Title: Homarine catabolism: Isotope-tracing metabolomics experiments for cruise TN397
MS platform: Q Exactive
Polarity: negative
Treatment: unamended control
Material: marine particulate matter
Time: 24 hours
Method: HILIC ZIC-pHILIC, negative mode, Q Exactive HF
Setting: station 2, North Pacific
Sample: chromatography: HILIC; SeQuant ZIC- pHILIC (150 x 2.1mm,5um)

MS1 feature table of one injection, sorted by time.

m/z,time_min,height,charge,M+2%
84.0272,7.14,7.0e4,-,-
210.0782,7.14,6.5e4,-,-
203.0932,7.14,6.3e4,-,-
191.0932,7.14,5.1e4,-,-
171.1383,7.14,4.9e4,-,-
94.0035,7.16,5.2e4,-,-
109.0508,7.17,6.1e4,-,-
117.0190,7.17,5.3e4,-,-
78.9656,7.19,7.1e4,-,-
168.0494,7.20,1.5e5,-,-
103.0390,7.20,5.3e4,-,-
172.9572,7.22,1.9e5,-,-
61.0368,7.22,7.6e4,-,-
214.0801,7.25,9.5e4,-,-
157.0113,7.25,5.6e4,-,-
235.1211,7.25,5.3e4,-,-
76.9868,7.26,3.4e5,-,-
173.0825,7.26,1.3e5,-,-
139.0503,7.26,9.6e4,-,-
184.0621,7.26,8.6e4,-,-
82.9598,7.26,5.8e4,-,-
115.0028,7.26,5.2e4,-,-
228.0696,7.28,6.1e4,-,-
293.1762,7.28,6.1e4,-,-
129.0548,7.28,5.0e4,-,-
100.0029,7.28,4.6e4,-,-
154.9465,7.29,7.8e4,-,-
80.0107,7.29,4.4e4,-,-
221.1544,7.29,4.1e4,-,-
226.0832,7.31,7.0e4,-,-
302.0007,7.31,5.4e4,-,-
122.0713,7.31,4.2e4,-,-
199.1700,7.31,3.9e4,-,-
471.9433,7.32,8.2e4,-,-
238.1275,7.32,5.8e4,-,-
134.0462,7.32,4.3e4,-,-
119.0350,7.32,4.1e4,-,-
136.0507,7.34,3.8e5,-,-
162.0413,7.34,2.6e5,-,-
73.0157,7.34,7.9e4,-,-
204.0882,7.34,6.9e4,-,-
151.0616,7.34,6.5e4,-,-
165.0187,7.34,5.8e4,-,-
68.0242,7.34,4.8e4,-,-
79.0289,7.34,3.8e4,-,-
225.0890,7.35,4.7e4,-,-
123.9857,7.35,4.4e4,-,-
174.0666,7.35,4.4e4,-,-
61.0174,7.37,5.0e5,-,-
77.9684,7.40,6.2e4,-,-
61.0100,7.40,5.1e4,-,-
192.0874,7.41,4.9e4,-,-
61.0360,7.43,1.4e5,-,-
80.0242,7.43,4.0e4,-,-
112.0394,7.43,3.9e4,-,-
61.0011,7.44,3.3e5,-,-
61.0041,7.44,8.7e4,-,-
179.0564,7.46,5.0e4,-,-
160.0619,7.48,1.2e5,-,-
164.0457,7.48,5.0e4,-,-
158.0715,7.48,4.8e4,-,-
191.0931,7.51,6.6e4,-,-
109.0508,7.51,4.8e4,-,-
233.9135,7.54,1.5e5,-,-
61.0430,7.54,6.1e4,-,-
150.0299,7.54,5.1e4,-,-
66.0085,7.55,3.6e5,-,-
235.9112,7.55,3.1e5,-,-
76.9868,7.55,2.5e5,-,-
90.0086,7.55,2.1e5,-,-
115.0502,7.55,5.0e4,-,-
76.0028,7.57,7.6e4,-,-
84.0443,7.57,5.2e4,-,-
237.9093,7.58,1.6e5,-,-
158.0464,7.58,6.7e4,-,-
290.0070,7.61,8.2e4,-,-
174.9060,7.61,5.2e4,-,-
80.8773,7.63,1.9e5,-,-
78.8806,7.63,1.5e5,-,-
203.0822,7.64,1.3e5,-,-
78.9542,7.64,1.3e5,-,-
226.9087,7.64,6.5e4,-,-
108.0382,7.64,4.8e4,-,-
155.0817,7.66,1.5e5,-,-
61.0027,7.66,1.1e5,-,-
138.0300,7.66,8.7e4,-,-
150.0664,7.67,2.2e5,-,-
135.0554,7.67,1.0e5,-,-
156.0559,7.67,5.5e4,-,-
214.0809,7.69,9.2e4,-,-
82.9598,7.70,7.3e4,-,-
167.0569,7.72,1.8e5,-,-
129.0911,7.72,9.3e4,-,-
184.0622,7.72,7.8e4,-,-
305.6793,7.72,7.2e4,-,-
292.0049,7.73,8.7e4,-,-
158.8442,7.73,8.6e4,-,-
264.7367,7.73,8.4e4,-,-
120.0192,7.73,5.9e4,-,-
180.8264,7.75,1.4e5,-,-
165.0187,7.75,5.9e4,-,-
96.9837,7.76,1.3e5,-,-
184.8222,7.78,1.5e5,-,-
301.6834,7.78,1.0e5,-,-
78.9305,7.78,5.8e4,-,-
80.9534,7.79,1.7e5,-,-
78.9541,7.79,1.3e5,-,-
252.8841,7.81,4.6e5,-,-
182.8243,7.81,2.5e5,-,-
218.8958,7.81,8.6e4,-,-
162.8402,7.81,8.0e4,-,-
170.9962,7.81,6.1e4,-,-
61.0359,7.82,1.5e5,-,-
80.9021,7.82,1.0e5,-,-
100.0393,7.84,1.3e5,-,-
154.0865,7.84,8.5e4,-,-
76.0028,7.84,8.0e4,-,-
94.9126,7.85,1.0e5,-,-
96.9106,7.85,9.6e4,-,-
471.9433,7.85,9.1e4,-,-
77.9684,7.85,6.7e4,-,-
188.0928,7.85,5.6e4,-,-
160.8422,7.87,1.2e5,-,-
176.9041,7.87,9.6e4,-,-
100.0029,7.87,6.9e4,-,-
84.0192,7.87,6.3e4,-,-
124.0326,7.87,5.9e4,-,-
178.8435,7.90,1.8e5,-,-
61.0015,7.91,4.3e5,-,-
277.9221,7.91,2.5e5,-,-
303.6813,7.91,1.6e5,-,-
80.9534,7.91,1.5e5,-,-
100.9845,7.91,1.2e5,-,-
275.9243,7.91,1.2e5,-,-
195.9974,7.93,3.0e5,-,-
301.8886,7.93,2.2e5,-,-
78.8808,7.93,2.1e5,-,-
78.9047,7.93,9.6e4,-,-
211.9124,7.93,6.5e4,-,-
197.9954,7.94,2.5e5,-,-
303.8866,7.94,2.5e5,-,-
180.8414,7.94,2.1e5,-,-
279.9200,7.94,1.4e5,-,-
78.9552,7.94,1.2e5,-,-
141.9216,7.94,5.1e4,-,-
102.0549,7.96,2.7e5,-,-
91.0209,7.96,2.2e5,-,-
109.0049,7.96,9.0e4,-,-
173.0924,7.96,6.5e4,-,-
101.0345,7.96,6.1e4,-,-
61.1154,7.98,3.3e5,-,-
138.0220,7.98,9.1e4,-,-
80.7276,7.98,4.5e4,-,-
61.0367,7.99,1.2e5,-,-
133.0590,7.99,8.6e4,-,-
119.0241,7.99,8.1e4,-,-
215.0095,7.99,4.8e4,-,-
156.9969,8.02,2.4e5,-,-
80.9288,8.02,1.0e5,-,-
78.9306,8.02,9.5e4,-,-
138.0187,8.02,8.7e4,-,-
235.1211,8.02,6.3e4,-,-
107.0490,8.02,5.6e4,-,-
198.0781,8.04,1.2e5,-,-
190.0729,8.04,9.4e4,-,-
216.0889,8.04,6.2e4,-,-
121.0509,8.05,4.3e5,-,-
131.0353,8.05,4.0e5,-,-
61.0016,8.05,3.4e5,-,-
157.0512,8.05,2.5e5,-,-
159.0668,8.05,2.0e5,-,-
146.0715,8.05,1.4e5,-,-
202.0730,8.05,1.2e5,-,-
133.0397,8.05,1.1e5,-,-
187.0619,8.05,1.1e5,-,-
189.0776,8.05,1.0e5,-,-
160.0621,8.05,1.0e5,-,-
160.0508,8.05,8.1e4,-,-
76.9869,8.07,4.2e5,-,-
130.0400,8.07,3.4e5,-,-
110.0349,8.07,3.2e5,-,-
66.0085,8.07,3.2e5,-,-
163.0617,8.07,3.1e5,-,-
122.0349,8.07,3.1e5,-,-
118.0400,8.07,2.9e5,-,-
108.0192,8.07,2.0e5,-,-
175.0619,8.07,1.8e5,-,-
125.0346,8.07,1.4e5,-,-
94.9127,8.07,1.2e5,-,-
96.9106,8.07,8.7e4,-,-
161.0459,8.07,8.1e4,-,-
79.9561,8.07,7.6e4,-,-
139.0504,8.07,6.1e4,-,-
188.0572,8.07,4.7e4,-,-
96.9763,8.08,4.3e5,-,-
61.9981,8.08,1.5e5,-,-
173.0825,8.08,1.4e5,-,-
149.0460,8.08,1.3e5,-,-
61.0270,8.08,1.2e5,-,-
200.0938,8.08,1.0e5,-,-
84.0192,8.08,8.8e4,-,-
120.0193,8.08,7.5e4,-,-
174.0779,8.08,7.4e4,-,-
112.0397,8.08,7.1e4,-,-
115.0754,8.10,2.4e5,-,-
268.0771,8.10,9.2e4,-,-
116.9275,8.10,7.8e4,-,-
152.9950,8.12,2.9e5,-,-
135.0302,8.12,9.9e4,-,-
76.0028,8.12,9.3e4,-,-
72.0079,8.12,7.2e4,-,-
137.0347,8.13,1.1e5,-,-
78.9308,8.16,5.7e4,-,-
266.0896,8.18,1.5e5,-,-
292.0050,8.18,8.3e4,-,-
115.0503,8.18,5.0e4,-,-
100.0029,8.18,4.9e4,-,-
214.0802,8.19,1.1e5,-,-
180.8264,8.19,1.0e5,-,-
117.0910,8.19,5.5e4,-,-
524.8581,8.19,5.4e4,-,-
171.1384,8.19,4.7e4,-,-
165.0775,8.21,6.6e4,-,-
110.0237,8.21,5.0e4,-,-
184.8223,8.22,7.9e4,-,-
290.0071,8.22,6.6e4,-,-
332.8598,8.24,7.2e4,-,-
123.0553,8.25,2.6e5,-,-
98.0348,8.25,8.1e4,-,-
90.9702,8.27,1.6e5,-,-
82.9598,8.27,6.4e4,-,-
94.9127,8.27,5.6e4,-,-
182.8243,8.29,1.9e5,-,-
174.9061,8.29,1.1e5,-,-
160.8423,8.29,6.9e4,-,-
129.0548,8.30,5.2e4,-,-
253.8836,8.32,7.5e4,-,-
187.0619,8.32,6.3e4,-,-
154.9466,8.32,4.4e4,-,-
255.8818,8.33,8.0e4,-,-
80.0106,8.33,4.3e4,-,-
176.9041,8.35,1.2e5,-,-
330.8617,8.35,6.8e4,-,-
91.0389,8.35,5.9e4,-,-
105.0181,8.35,4.6e4,-,-
61.0361,8.36,1.1e5,-,-
232.9500,8.36,5.5e4,-,-
129.0296,8.36,4.3e4,-,-
87.0188,8.38,7.0e4,-,-
92.0324,8.38,4.9e4,-,-
185.0825,8.38,4.8e4,-,-
183.0670,8.38,4.8e4,-,-
101.0345,8.38,4.7e4,-,-
164.0457,8.38,4.2e4,-,-
110.0237,8.38,3.8e4,-,-
116.9275,8.39,7.5e4,-,-
256.8791,8.39,5.2e4,-,-
471.9435,8.41,7.2e4,-,-
412.1477,8.41,5.4e4,-,-
259.1302,8.41,4.3e4,-,-
61.0015,8.42,3.2e5,-,-
108.0192,8.42,1.3e5,-,-
213.0735,8.42,9.8e4,-,-
104.0243,8.42,7.6e4,-,-
160.0621,8.42,7.3e4,-,-
78.9657,8.42,6.4e4,-,-
123.0666,8.42,4.2e4,-,-
74.9926,8.44,1.6e5,-,-
129.0547,8.46,6.2e4,-,-
115.0754,8.47,1.9e5,-,-
216.0889,8.47,6.2e4,-,-
84.0272,8.50,4.6e4,-,-
95.0603,8.50,4.5e4,-,-
154.0865,8.50,4.2e4,-,-
210.0783,8.50,3.8e4,-,-
119.0604,8.52,5.9e4,-,-
123.9011,8.52,4.1e4,-,-
96.9763,8.53,4.4e5,-,-
127.0502,8.53,5.4e4,-,-
136.0394,8.55,1.5e5,-,-
230.9520,8.55,4.0e4,-,-
61.0174,8.56,4.6e5,-,-
97.0396,8.56,1.4e5,-,-
117.0184,8.61,6.4e4,-,-
248.7663,8.61,5.6e4,-,-
80.0242,8.61,4.6e4,-,-
211.9118,8.61,4.3e4,-,-
113.0598,8.61,4.0e4,-,-
120.0557,8.62,3.8e5,-,-
108.0192,8.62,1.7e5,-,-
84.0192,8.62,1.2e5,-,-
187.0618,8.62,1.1e5,-,-
162.0777,8.62,1.0e5,-,-
119.0240,8.62,8.0e4,-,-
146.0351,8.62,7.9e4,-,-
135.0554,8.62,6.9e4,-,-
190.0729,8.62,6.7e4,-,-
138.0299,8.62,6.5e4,-,-
94.9307,8.62,5.9e4,-,-
164.0822,8.62,5.8e4,-,-
184.0619,8.62,5.6e4,-,-
133.0590,8.62,5.6e4,-,-
139.0504,8.62,5.3e4,-,-
137.0460,8.62,5.1e4,-,-
200.0937,8.62,5.0e4,-,-
201.0774,8.62,4.8e4,-,-
179.0565,8.62,4.4e4,-,-
225.0889,8.62,4.3e4,-,-
164.0457,8.64,5.2e4,-,-
61.9981,8.66,8.8e4,-,-
74.9607,8.66,5.1e4,-,-
214.0808,8.67,7.3e4,-,-
152.0456,8.67,5.9e4,-,-
94.0035,8.67,5.8e4,-,-
61.0367,8.67,5.5e4,-,-
239.1399,8.67,4.4e4,-,-
61.0038,8.69,9.1e4,-,-
302.0068,8.69,6.1e4,-,-
112.0141,8.69,5.0e4,-,-
169.8333,8.70,8.1e4,-,-
135.9700,8.70,6.1e4,-,-
199.1699,8.70,4.5e4,-,-
127.9473,8.72,4.8e4,-,-
480.9087,8.72,4.0e4,-,-
171.1383,8.72,3.9e4,-,-
136.8907,8.73,1.1e5,-,-
138.8744,8.73,7.2e4,-,-
136.8765,8.73,6.0e4,-,-
216.0291,8.73,5.4e4,-,-
132.8668,8.75,8.9e4,-,-
167.8360,8.75,7.3e4,-,-
95.9750,8.75,7.2e4,-,-
82.9598,8.75,4.5e4,-,-
134.8937,8.76,3.4e5,-,-
180.0521,8.76,3.1e5,-,-
300.0091,8.76,5.7e4,-,-
134.8642,8.76,5.5e4,-,-
312.9086,8.76,4.3e4,-,-
61.0092,8.76,3.9e4,-,-
242.0782,8.78,7.4e4,-,-
407.1564,8.78,4.5e4,-,-
140.0708,8.78,4.3e4,-,-
293.1762,8.78,4.2e4,-,-
171.8308,8.78,4.1e4,-,-
256.0594,8.79,1.6e5,-,-
278.0549,8.79,4.7e4,-,-
328.1688,8.79,4.1e4,-,-
92.0324,8.79,3.8e4,-,-
182.9294,8.81,7.9e4,-,-
201.1128,8.81,5.1e4,-,-
258.0564,8.81,5.0e4,-,-
140.0456,8.82,7.6e4,-,-
324.0093,8.82,4.0e4,-,-
259.9360,8.84,9.5e4,-,-
471.9437,8.84,5.2e4,-,-
91.0389,8.84,3.8e4,-,-
178.0364,8.86,5.0e4,-,-
280.0596,8.86,3.8e4,-,-
160.0972,8.87,1.1e5,-,-
152.0287,8.87,5.5e4,-,-
326.0070,8.87,5.2e4,-,-
76.0028,8.87,4.2e4,-,-
258.9211,8.87,4.0e4,-,-
110.0430,8.87,3.8e4,-,-
132.9533,8.89,1.5e5,-,-
157.9074,8.89,1.1e5,-,-
150.0552,8.89,4.2e4,-,-
245.0859,8.90,9.3e4,-,-
152.0014,8.90,6.4e4,-,-
154.9466,8.90,5.1e4,-,-
167.0125,8.92,1.8e5,-,-
242.1037,8.92,5.2e4,-,-
155.9103,8.93,1.6e5,-,-
170.9962,8.93,8.4e4,-,-
61.0271,8.93,6.2e4,-,-
129.0296,8.93,4.4e4,-,-
92.9269,8.95,4.2e5,-,-
130.9563,8.95,3.6e5,-,-
101.0233,8.95,1.5e5,-,-
136.8907,8.95,1.2e5,-,-
196.0741,8.95,8.8e4,-,-
61.0361,8.95,6.5e4,-,-
157.0512,8.96,2.3e5,-,-
118.0400,8.96,2.1e5,-,-
105.0447,8.96,1.9e5,-,-
175.0608,8.96,1.9e5,-,-
147.0668,8.96,1.5e5,-,-
173.0460,8.96,7.3e4,-,-
96.9209,8.96,6.2e4,-,-
190.0728,8.96,5.9e4,-,-
202.0731,8.96,5.7e4,-,-
165.0775,8.96,5.7e4,-,-
160.0508,8.96,5.3e4,-,-
211.0378,8.96,5.1e4,-,-
158.0465,8.96,4.9e4,-,-
101.0345,8.96,4.0e4,-,-
186.0433,8.96,3.9e4,-,-
159.0668,8.98,2.0e5,-,-
146.0715,8.98,1.4e5,-,-
146.0351,8.98,6.5e4,-,-
